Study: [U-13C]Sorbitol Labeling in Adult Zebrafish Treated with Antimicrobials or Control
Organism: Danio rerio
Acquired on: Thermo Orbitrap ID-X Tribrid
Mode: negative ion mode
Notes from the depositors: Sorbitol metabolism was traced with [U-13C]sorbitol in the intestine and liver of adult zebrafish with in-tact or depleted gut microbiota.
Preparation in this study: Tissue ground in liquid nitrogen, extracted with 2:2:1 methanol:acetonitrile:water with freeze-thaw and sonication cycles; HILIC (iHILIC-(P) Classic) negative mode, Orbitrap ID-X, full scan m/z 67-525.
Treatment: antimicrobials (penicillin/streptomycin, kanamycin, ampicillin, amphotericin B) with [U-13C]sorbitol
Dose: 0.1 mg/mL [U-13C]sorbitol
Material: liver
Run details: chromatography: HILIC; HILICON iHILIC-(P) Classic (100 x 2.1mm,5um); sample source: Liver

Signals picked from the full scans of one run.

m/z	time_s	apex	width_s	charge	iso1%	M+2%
193.087	146	5.2e3	9	-	-	-
172.097	146	4.1e3	8	-	-	-
596.287	146	2.7e3	7	-	-	-
281.575	149	2.8e3	9	-	-	-
217.017	149	3.1e3	6	-	-	-
180.034	150	5.1e3	7	-	-	-
111.020	150	3.7e3	5	-	-	-
233.156	150	2.7e3	6	-	-	-
180.030	151	8.1e3	110	-	-	-
407.280	151	4.4e3	9	1	30	-
147.030	151	4.3e3	8	-	-	-
114.936	152	8.2e3	7	-	-	-
151.043	152	6.0e3	8	-	-	-
248.096	152	3.7e3	8	-	-	-
171.067	152	3.6e3	9	-	-	-
122.033	152	3.1e3	5	-	-	-
467.301	152	3.2e3	8	-	-	-
82.041	152	2.9e3	7	-	-	-
127.040	154	4.9e3	8	-	-	-
115.077	154	4.1e3	4	-	-	-
89.024	154	6.5e4	14	-	-	-
225.051	154	3.4e3	7	-	-	-
156.991	155	1.9e4	17	-	-	-
119.037	155	1.6e4	11	-	-	-
141.020	155	9.7e3	26	-	-	-
155.005	155	3.5e3	15	-	-	-
146.968	155	2.7e3	5	-	-	-
99.008	156	3.0e3	11	-	-	-
162.982	157	4.8e4	145	-	-	-
87.004	157	3.2e3	8	-	-	-
100.004	157	2.8e3	11	-	-	-
124.991	157	2.6e4	5	-	-	-
117.019	157	2.7e3	4	-	-	-
114.936	158	5.5e3	7	-	-	-
384.185	158	4.1e3	8	1	38	-
125.024	158	5.3e3	5	-	-	-
111.020	159	5.1e4	6	-	-	-
289.958	159	5.6e3	6	-	-	-
192.066	160	4.9e3	8	-	-	-
101.025	160	4.5e3	8	-	-	-
87.009	161	4.8e3	17	-	-	-
117.056	161	7.5e4	16	-	-	-
203.032	162	4.3e3	7	-	-	-
465.322	163	3.0e3	9	1	37	-
103.041	163	6.5e3	9	-	-	-
99.009	163	4.2e3	8	-	-	-
147.030	163	4.0e3	17	-	-	-
119.032	164	2.8e3	4	-	-	-
155.005	165	3.1e3	18	-	-	-
71.014	166	3.2e4	6	-	-	-
180.031	166	3.5e3	8	-	-	-
133.050	166	3.0e3	8	-	-	-
88.004	167	4.0e3	6	-	-	-
128.010	167	3.7e3	42	-	-	-
131.035	167	8.4e3	27	-	-	-
99.009	167	7.9e3	4	-	-	-
82.041	167	3.4e3	15	-	-	-
109.041	168	3.1e3	10	-	-	-
173.424	168	3.0e3	6	-	-	-
186.113	169	3.7e3	8	-	-	-
146.968	169	3.4e3	22	-	-	-
78.959	170	4.0e3	16	-	-	-
161.913	170	2.8e3	13	-	-	-
120.038	171	2.5e4	5	-	-	-
89.024	172	6.8e4	24	-	-	-
166.054	172	3.4e3	31	-	-	-
118.993	174	1.4e4	42	-	-	-
173.424	174	2.6e3	3	-	-	-
73.030	174	5.4e4	16	1	2	-
151.043	174	5.5e3	10	-	-	-
146.908	174	5.4e3	7	-	-	-
85.030	174	4.0e3	4	-	-	-
117.056	175	5.1e4	5	1	2	1
99.020	175	3.2e3	5	-	-	-
73.030	175	5.7e4	4	1	1	-
127.001	175	5.1e3	109	-	-	-
116.072	176	9.4e3	134	-	-	-
498.326	176	5.3e3	11	1	44	-
88.004	176	3.1e3	4	-	-	-
155.874	176	3.0e3	9	-	-	-
156.991	177	2.1e4	79	-	-	-
114.936	177	8.2e3	12	-	-	-
141.020	177	7.5e3	34	-	-	-
267.108	177	6.2e3	17	-	-	-
113.024	177	3.2e3	26	-	-	-
147.029	178	3.0e3	9	-	-	-
172.958	179	4.9e3	88	-	-	-
124.984	180	3.8e3	33	-	-	-
109.041	180	3.2e3	5	-	-	-
142.020	181	1.7e4	143	-	-	-
141.020	182	8.4e3	12	-	-	-
156.998	182	5.2e3	68	-	-	-
146.969	182	3.7e3	20	-	-	-
280.086	182	2.9e3	12	-	-	-
88.041	183	4.3e3	6	-	-	-
116.972	183	3.6e3	59	-	-	-
76.970	183	3.3e3	5	-	-	-
133.992	183	2.5e4	5	1	3	2
281.060	183	6.5e3	8	1	17	-
117.020	183	2.7e3	6	-	-	-
89.024	184	6.6e4	44	-	-	-
147.030	185	3.5e3	12	-	-	-
156.005	185	2.7e3	27	-	-	-
223.020	186	2.7e3	62	-	-	-
147.066	187	2.6e4	18	-	-	-
297.076	187	9.8e3	8	1	12	-
145.050	187	8.0e3	13	-	-	-
155.005	187	2.7e3	27	-	-	-
141.020	187	7.9e3	13	1	10	-
99.009	188	4.3e3	7	-	-	-
105.038	188	3.0e3	13	-	-	-
177.022	189	6.1e3	7	-	-	-
102.056	189	2.8e3	4	-	-	-
114.936	189	6.0e3	13	-	-	-
131.071	189	4.2e3	13	-	-	-
166.054	189	3.0e3	7	-	-	-
146.969	190	3.8e3	36	-	-	-
173.045	190	3.5e3	11	-	-	-
101.024	190	7.7e3	66	-	-	-
114.936	192	7.5e3	5	-	-	-
136.991	192	3.5e3	10	-	-	-
137.036	193	2.7e4	7	1	4	-
76.970	193	6.2e3	12	-	-	-
99.008	194	3.7e3	10	-	-	-
151.044	194	4.9e3	4	-	-	-
142.051	195	5.8e3	14	-	-	-
150.889	195	4.0e3	25	-	-	-
128.010	195	3.2e3	5	-	-	-
75.009	195	3.2e3	11	-	-	-
147.030	195	2.9e3	19	-	-	-
127.004	195	6.6e3	8	-	-	-
116.973	195	3.2e3	5	-	-	-
134.895	197	4.6e4	15	-	-	-
114.936	197	8.1e3	3	-	-	-
119.947	198	1.4e4	27	-	-	-
350.164	198	5.8e3	13	-	-	-
266.090	198	4.7e4	9	1	8	-
302.066	198	3.2e4	10	1	6	25
141.019	198	8.2e3	6	-	-	-
312.095	198	3.8e3	12	1	21	-
231.943	198	3.3e3	37	-	-	-
135.895	198	2.8e3	27	-	-	-
135.045	198	2.7e3	6	-	-	-
114.936	199	7.6e3	6	-	-	-
99.008	199	3.9e3	12	-	-	-
82.041	199	3.7e3	5	-	-	-
155.005	199	3.2e3	22	-	-	-
303.069	199	3.0e3	8	-	-	-
180.031	199	2.7e3	8	-	-	-
161.045	200	5.1e3	15	-	-	-
141.020	200	7.3e3	18	-	-	-
121.944	200	4.0e3	27	-	-	-
156.005	201	2.8e3	20	-	-	-
136.892	201	9.0e3	22	-	-	-
229.061	201	3.4e3	10	-	-	-
99.021	201	2.7e3	5	-	-	-
151.061	202	1.1e4	8	-	-	-
101.061	202	3.6e3	7	-	-	-
98.025	202	3.3e3	4	-	-	-
117.020	202	3.3e3	5	-	-	-
135.066	202	3.0e3	7	-	-	-
197.042	203	6.5e3	11	-	-	-
195.087	203	3.4e3	12	-	-	-
109.041	204	3.4e3	8	-	-	-
117.056	204	3.0e3	6	-	-	-
229.063	204	2.7e3	6	-	-	-
135.045	204	2.7e3	17	-	-	-
112.052	206	4.5e4	14	-	-	-
175.024	207	8.9e3	8	1	12	-
146.969	207	3.7e3	14	-	-	-
102.056	207	3.2e3	8	-	-	-
110.976	207	3.6e3	8	-	-	-
99.009	208	4.0e3	9	-	-	-
97.029	208	2.9e3	15	-	-	-
146.968	210	3.5e3	25	-	-	-
99.006	210	3.3e3	45	-	-	-
185.043	210	2.9e3	7	-	-	-
85.030	210	2.6e3	2	-	-	-
138.056	211	8.9e3	10	1	9	-
124.984	212	3.7e3	8	-	-	-
173.424	212	3.0e3	33	-	-	-
120.039	213	1.9e4	4	-	-	-
209.949	213	3.9e3	25	-	-	-
138.019	213	2.9e3	82	-	-	-
88.041	213	3.3e3	12	-	-	-
98.025	213	2.8e3	4	-	-	-
98.025	216	5.1e3	22	-	-	-
114.936	217	8.3e3	8	-	-	-
103.003	217	4.7e3	8	-	-	-
99.009	217	4.3e3	13	-	-	-
119.032	217	3.3e3	4	-	-	-
172.098	217	2.8e3	7	-	-	-
88.004	218	4.5e3	34	-	-	-
146.969	218	3.5e3	18	-	-	-
227.128	218	3.5e3	6	-	-	-
103.004	218	2.8e3	7	-	-	-
145.050	219	6.0e3	7	-	-	-
109.041	219	2.9e3	8	-	-	-
306.058	220	4.9e4	9	1	7	-
75.009	220	8.0e3	11	-	-	-
